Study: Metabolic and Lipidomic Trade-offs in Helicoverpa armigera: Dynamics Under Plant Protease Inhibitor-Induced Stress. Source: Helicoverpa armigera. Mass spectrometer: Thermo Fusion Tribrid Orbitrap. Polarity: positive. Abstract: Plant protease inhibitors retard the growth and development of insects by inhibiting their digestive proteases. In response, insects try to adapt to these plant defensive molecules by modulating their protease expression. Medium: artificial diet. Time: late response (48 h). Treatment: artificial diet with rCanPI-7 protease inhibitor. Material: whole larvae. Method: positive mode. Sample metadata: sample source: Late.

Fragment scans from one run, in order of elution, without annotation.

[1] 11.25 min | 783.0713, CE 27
m/z,rel_int
86.0960,4
184.0722,100
185.0754,2

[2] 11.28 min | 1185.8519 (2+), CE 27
m/z,rel_int
86.0959,15
89.6170,4
146.9808,44
173.4939,6
173.5032,21
184.0726,6
198.0882,5
575.5019,6
597.4810,37
598.4838,8
601.5156,10
623.4963,77
624.5002,18
721.4727,35
722.4797,11
747.4885,66
748.4916,18
780.5457,56
781.5490,17
806.5614,100
807.5648,37
808.5673,4

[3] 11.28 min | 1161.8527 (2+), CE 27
m/z,rel_int
86.0960,8
146.9806,11
173.5037,5
184.0720,100
185.0753,3
575.5019,2
597.4808,14
598.4859,4
623.4970,9
721.4731,14
722.4780,3
747.4902,7
758.5638,14
759.5667,5
780.5464,24
781.5503,8
784.5789,6
806.5601,12
807.5613,5

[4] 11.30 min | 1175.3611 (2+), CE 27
m/z,rel_int
86.0959,8
146.9808,10
173.5006,5
184.0721,100
185.0756,6
597.4807,8
598.4843,4
623.4968,13
624.5002,8
721.4733,5
722.4772,4
747.4883,12
748.4922,8
758.5660,6
759.5695,4
780.5463,10
781.5497,7
784.5792,9
785.5833,7
806.5616,19
807.5649,13
808.5648,3

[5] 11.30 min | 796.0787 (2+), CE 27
m/z,rel_int
86.0960,6
146.9808,12
184.0721,100
185.0755,5
601.5154,4
623.4968,23
624.5003,8
747.4886,16
748.4922,6
784.5803,9
785.5834,4
806.5615,19
807.5653,9

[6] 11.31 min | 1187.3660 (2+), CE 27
m/z,rel_int
86.0960,9
146.9807,17
173.5005,8
184.0720,100
598.4845,3
601.5151,5
602.5190,2
623.4963,29
624.5016,10
625.5029,3
722.4738,2
747.4883,25
748.4907,9
749.4955,2
780.5474,3
781.5497,4
782.5535,3
784.5794,23
785.5834,4
806.5615,43
807.5655,14
808.5662,4

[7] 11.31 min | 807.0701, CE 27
m/z,rel_int
86.0960,17
146.9808,69
465.2345,3
467.2499,3
601.5150,24
602.5186,5
623.4968,100
624.5002,20
747.4886,30
748.4922,7

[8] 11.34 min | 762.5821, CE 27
m/z,rel_int
86.0960,4
124.9991,2
184.0721,100
185.0756,43
186.0764,42
187.0797,11
762.5737,3

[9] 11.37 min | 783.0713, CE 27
m/z,rel_int
86.0961,4
184.0722,100
185.0754,2

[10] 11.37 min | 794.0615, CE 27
m/z,rel_int
86.0960,26
146.9808,100
184.0720,66
219.1727,17
220.1763,8
465.2339,5
570.4361,5
575.4996,14
576.5015,4
597.4814,53
598.4847,18
601.5164,12
605.5471,11
611.4986,6
623.4967,51
624.4999,20
721.4728,20
722.4769,7
747.4881,17
748.4912,5
780.5464,12
781.5479,5

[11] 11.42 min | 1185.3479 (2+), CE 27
m/z,rel_int
86.0960,13
146.9808,33
173.4950,10
173.5045,19
335.2565,10
337.2717,50
597.4825,77
598.4880,10
599.5001,9
601.5150,7
623.4969,62
624.5010,8
721.4732,34
722.4768,5
747.4890,58
748.4919,10
780.5464,47
781.5516,11
804.5496,5
806.5617,100
806.6490,5
807.5681,21

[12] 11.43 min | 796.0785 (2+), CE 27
m/z,rel_int
86.0960,6
146.9808,13
173.5015,2
184.0721,100
185.0756,5
601.5147,4
606.5495,3
612.5002,5
623.4967,23
624.5001,8
736.4917,4
737.4412,2
747.4885,13
748.4921,5
784.5797,8
785.5834,3
806.5615,18
807.5649,7

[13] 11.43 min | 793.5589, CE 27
m/z,rel_int
86.0960,23
146.9808,98
148.8430,7
184.0721,21
219.1728,100
220.1763,32
569.4319,5
570.4352,22
575.4983,17
597.4815,71
598.4818,11
601.5135,12
604.5333,11
623.4971,56
624.5018,9
666.4781,5
721.4713,20
725.5480,5
747.4890,21
780.5481,17
781.5496,5
793.5658,5

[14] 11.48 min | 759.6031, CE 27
m/z,rel_int
86.0961,3
184.0723,100
185.0754,12

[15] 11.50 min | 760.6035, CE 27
m/z,rel_int
86.0960,3
184.0723,100
185.0753,23
186.0763,8

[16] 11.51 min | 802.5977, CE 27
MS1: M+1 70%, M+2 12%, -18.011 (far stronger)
m/z,rel_int
81.0694,7
93.0694,4
95.0850,10
107.0848,6
109.1005,7
119.0847,4
121.1003,9
123.1161,5
133.1004,4
135.1160,8
147.1158,6
149.1314,8
159.1156,4
161.1314,4
163.1469,4
175.1468,4
177.1627,3
184.0720,48
197.0794,100
231.0999,5
237.1103,7
263.1259,3

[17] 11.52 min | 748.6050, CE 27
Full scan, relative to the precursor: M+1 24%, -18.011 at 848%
m/z,rel_int
86.0960,3
164.0072,2
184.0721,100
185.0754,15
705.4781,3

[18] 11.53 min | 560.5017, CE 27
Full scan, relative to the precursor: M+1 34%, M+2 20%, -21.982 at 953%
m/z,rel_int
560.3937,1
560.4973,100
560.5997,1

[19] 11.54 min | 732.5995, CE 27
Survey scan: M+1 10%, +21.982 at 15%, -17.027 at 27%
m/z,rel_int
86.0960,3
184.0721,100
185.0755,20
186.0763,16
234.2200,2
573.5398,4

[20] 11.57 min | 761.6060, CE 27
m/z,rel_int
86.0960,3
184.0721,100
185.0755,31
186.0763,19

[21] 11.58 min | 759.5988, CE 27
m/z,rel_int
86.0961,3
184.0723,100
185.0754,11

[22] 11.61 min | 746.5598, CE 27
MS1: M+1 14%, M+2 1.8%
m/z,rel_int
81.0695,3
95.0851,5
97.1007,2
109.1006,3
123.1161,2
184.0722,50
566.5471,2
603.5312,9
604.5346,12
605.5377,100

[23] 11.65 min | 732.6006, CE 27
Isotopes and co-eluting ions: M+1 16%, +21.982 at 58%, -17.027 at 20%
m/z,rel_int
86.0960,3
184.0721,100
185.0755,21
186.0764,16
573.5397,4
591.5301,11

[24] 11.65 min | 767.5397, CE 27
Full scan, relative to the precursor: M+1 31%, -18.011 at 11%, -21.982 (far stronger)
m/z,rel_int
120.9654,38
145.9966,3
164.0072,87
165.0107,4
184.0719,4
439.2189,3
440.2227,3
584.4995,3
603.5324,3
604.5340,44
625.5125,7
626.5158,100
644.5275,3
708.4880,4
724.4922,27
767.5333,20

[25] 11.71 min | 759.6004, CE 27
m/z,rel_int
86.0960,3
184.0723,100
185.0754,11

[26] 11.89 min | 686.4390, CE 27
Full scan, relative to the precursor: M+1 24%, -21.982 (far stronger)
m/z,rel_int
76.2693,3
76.2721,2
173.5021,2
686.4343,100

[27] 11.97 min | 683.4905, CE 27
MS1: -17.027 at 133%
m/z,rel_int
440.2047,3
441.2074,5
442.2080,4
495.2625,2
496.2660,17
497.2689,52
498.2719,52
552.3281,14
553.3312,65
554.3341,100
608.3899,3
609.3937,30
610.3967,96
615.4910,8
666.4589,42

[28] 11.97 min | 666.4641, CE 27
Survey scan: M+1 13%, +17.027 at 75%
m/z,rel_int
384.1408,2
385.1432,2
440.2035,9
441.2065,16
442.2091,11
495.2637,3
496.2658,33
497.2688,100
498.2718,98
552.3279,11
553.3314,56
554.3340,87
609.3934,11
610.3965,40
666.4589,8

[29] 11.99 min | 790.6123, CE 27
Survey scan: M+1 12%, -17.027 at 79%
m/z,rel_int
86.0960,4
124.9990,2
184.0721,100
185.0756,42
186.0764,42
187.0798,10
605.5448,2
790.6073,3

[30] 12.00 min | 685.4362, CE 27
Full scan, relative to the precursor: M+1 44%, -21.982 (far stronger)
m/z,rel_int
617.4992,1
685.4311,100

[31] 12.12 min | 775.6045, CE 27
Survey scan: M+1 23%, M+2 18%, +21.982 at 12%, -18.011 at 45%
m/z,rel_int
86.0960,3
184.0721,100
185.0755,13
186.0764,3
595.5815,3

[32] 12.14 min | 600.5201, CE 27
m/z,rel_int
81.0694,2
95.0850,8
109.1005,9
127.1109,10
183.1730,15
355.2816,11
383.3126,100
411.3439,9
439.3750,52
467.4060,7

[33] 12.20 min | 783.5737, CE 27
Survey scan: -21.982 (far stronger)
m/z,rel_int
86.0960,6
146.9808,14
184.0721,100
185.0756,11
578.5184,6
599.4973,2
600.4990,16
724.4902,7
783.5652,6

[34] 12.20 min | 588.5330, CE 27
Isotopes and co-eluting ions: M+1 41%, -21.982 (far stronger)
m/z,rel_int
588.5284,100
588.6380,1

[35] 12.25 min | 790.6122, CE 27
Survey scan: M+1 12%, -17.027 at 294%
m/z,rel_int
86.0960,5
124.9991,3
184.0721,100
185.0756,40
186.0763,39
187.0798,9
605.5446,3
790.6119,3

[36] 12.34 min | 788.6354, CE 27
m/z,rel_int
86.0960,3
184.0723,100
185.0754,22
186.0763,7

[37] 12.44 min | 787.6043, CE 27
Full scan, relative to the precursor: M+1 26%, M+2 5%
m/z,rel_int
86.0960,3
184.0721,100
185.0755,11

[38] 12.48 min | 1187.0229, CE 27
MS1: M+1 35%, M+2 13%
m/z,rel_int
337.2709,2
591.4919,48
592.4952,45
617.5073,97
618.5106,100

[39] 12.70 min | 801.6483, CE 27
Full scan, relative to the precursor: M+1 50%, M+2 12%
m/z,rel_int
86.0960,3
184.0721,100
185.0754,3

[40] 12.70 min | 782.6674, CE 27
m/z,rel_int
81.0695,2
86.0960,5
95.0851,3
107.0850,2
121.1004,2
146.9808,8
147.1159,2
184.0721,100
335.2557,6
577.5150,3
599.4961,8
599.5522,10
723.4852,2
723.5439,6

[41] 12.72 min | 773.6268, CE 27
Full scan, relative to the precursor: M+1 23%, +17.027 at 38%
m/z,rel_int
86.0960,3
184.0721,100
185.0755,11

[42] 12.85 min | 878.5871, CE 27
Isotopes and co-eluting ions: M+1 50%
m/z,rel_int
81.0695,2
86.0960,14
90.0648,3
95.0852,3
146.9808,53
265.2514,2
277.2143,4
285.2415,2
467.2517,3
547.4705,4
549.4832,7
587.4656,2
605.4808,3
605.5459,27
627.5276,100
633.5071,3
751.5196,74
810.5926,94

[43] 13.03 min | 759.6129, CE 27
m/z,rel_int
86.0961,3
184.0723,100

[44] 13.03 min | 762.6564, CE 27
m/z,rel_int
86.0960,3
184.0721,100
185.0755,9
186.0764,2

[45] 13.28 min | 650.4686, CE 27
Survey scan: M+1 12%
m/z,rel_int
335.2557,1
337.2707,1
338.3396,1
339.3227,1
348.1773,1
349.1803,1
441.2877,1
442.2919,3
443.2950,5
444.2982,3
593.3988,1
594.4015,2
632.6332,1
650.4639,100

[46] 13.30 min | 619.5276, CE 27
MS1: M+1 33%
m/z,rel_int
234.2202,2
235.2231,1
601.5698,1
619.5229,100

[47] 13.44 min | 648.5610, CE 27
m/z,rel_int
147.1160,10
291.1124,10
347.1748,26
348.1782,22
385.2268,9
386.2301,11
404.2411,6
441.2890,49
442.2923,100
592.3959,33

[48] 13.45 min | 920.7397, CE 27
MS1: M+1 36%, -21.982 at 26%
m/z,rel_int
81.0694,1
95.0850,1
97.1006,1
158.9632,2
226.9499,2
277.2146,2
319.2226,4
320.2258,3
321.2374,3
322.2417,1
327.2874,1
339.2872,1
591.5305,3
621.5074,1
623.4932,1
624.4998,1
633.5056,2
637.4726,2
638.4798,5
639.4877,7
640.4934,11
920.7299,100

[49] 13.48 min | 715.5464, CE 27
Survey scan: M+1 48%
m/z,rel_int
90.9762,4
647.5544,100

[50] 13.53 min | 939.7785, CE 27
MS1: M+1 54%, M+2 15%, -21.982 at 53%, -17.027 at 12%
m/z,rel_int
95.0847,4
133.1001,4
277.2139,5
335.2167,10
336.2211,4
337.2326,70
641.5078,7
655.4868,10
656.4900,5
657.5016,100
851.6557,4

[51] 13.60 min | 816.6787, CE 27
m/z,rel_int
86.0960,3
184.0721,100
185.0755,2
197.0795,5
198.0828,2

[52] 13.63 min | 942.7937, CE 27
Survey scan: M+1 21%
m/z,rel_int
81.0692,18
95.0848,26
109.1004,19
121.1000,12
261.2195,16
296.2312,11
337.2322,14
337.2713,17
370.7546,11
406.3574,15
406.4257,11
453.0092,11
597.4844,17
599.4998,100
601.5150,20
617.5077,27
627.5320,17
629.5411,15
645.5412,98
658.4995,14
660.5189,15
824.6436,11

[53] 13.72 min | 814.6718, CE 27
m/z,rel_int
81.0695,3
86.0960,3
95.0851,3
109.1006,2
184.0721,100
197.0795,30
517.4218,4

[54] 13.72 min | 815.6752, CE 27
m/z,rel_int
81.0695,3
86.0959,3
95.0851,3
109.1005,2
124.9991,2
184.0720,100
185.0755,11
197.0794,29
198.0829,5
518.4257,2

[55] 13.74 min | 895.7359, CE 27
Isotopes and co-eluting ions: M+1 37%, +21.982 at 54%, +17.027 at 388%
m/z,rel_int
95.0850,1
277.2139,1
293.2069,1
317.2070,1
319.2222,6
320.2254,3
321.2393,3
577.5094,1
597.4815,1
599.4925,1
613.4755,4
614.4793,2
615.4869,4
638.4794,2
639.4886,8
895.7249,100

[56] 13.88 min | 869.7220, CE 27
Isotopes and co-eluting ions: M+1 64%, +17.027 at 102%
m/z,rel_int
86.0958,1
95.0850,1
184.0720,12
185.0755,1
293.2065,3
319.2221,8
319.2427,1
321.2380,2
551.4990,1
573.4805,1
577.5130,1
587.4604,3
591.4946,1
612.4651,1
613.4755,14
615.4932,1
641.5067,1
869.7134,100

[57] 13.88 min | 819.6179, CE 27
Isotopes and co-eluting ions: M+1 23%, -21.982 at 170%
m/z,rel_int
86.0957,1
91.0666,3
91.0702,1
184.0720,27
185.0756,6
186.0763,4
358.8147,1
406.3374,1
406.4295,1
526.9948,1
651.4237,1
680.1889,1
705.7619,1
819.6112,100

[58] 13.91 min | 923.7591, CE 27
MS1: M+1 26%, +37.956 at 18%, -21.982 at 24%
m/z,rel_int
95.0849,1
129.1012,1
299.0591,1
319.2220,4
320.2251,4
321.2397,3
322.2408,2
603.5261,1
605.5368,1
638.4783,1
639.4898,3
640.4944,6
641.4996,9
642.5106,2
643.5148,3
855.7043,1
923.7529,100

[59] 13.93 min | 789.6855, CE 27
m/z,rel_int
86.0959,3
184.0720,100
185.0755,8

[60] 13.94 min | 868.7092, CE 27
m/z,rel_int
81.0694,3
86.0958,4
95.0849,4
109.1005,3
135.1158,2
148.8448,3
184.0720,100
319.2216,3
551.4963,3
552.4984,3
553.5049,4
571.4668,4
576.5024,3
577.5119,6
578.5167,2
579.5220,4
594.5054,4
595.5086,4
599.5003,8
612.4637,6
640.4952,3
868.7018,92

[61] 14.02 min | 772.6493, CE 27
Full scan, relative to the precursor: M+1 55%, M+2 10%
m/z,rel_int
89.0051,9
115.0205,31
143.0152,100
161.0256,5
184.0721,25
413.3055,6

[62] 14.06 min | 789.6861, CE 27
m/z,rel_int
86.0960,3
184.0720,100
185.0754,7

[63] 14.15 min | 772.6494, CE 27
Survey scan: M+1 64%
m/z,rel_int
89.0051,8
115.0206,26
143.0152,100
161.0258,5
184.0721,47
413.3047,7
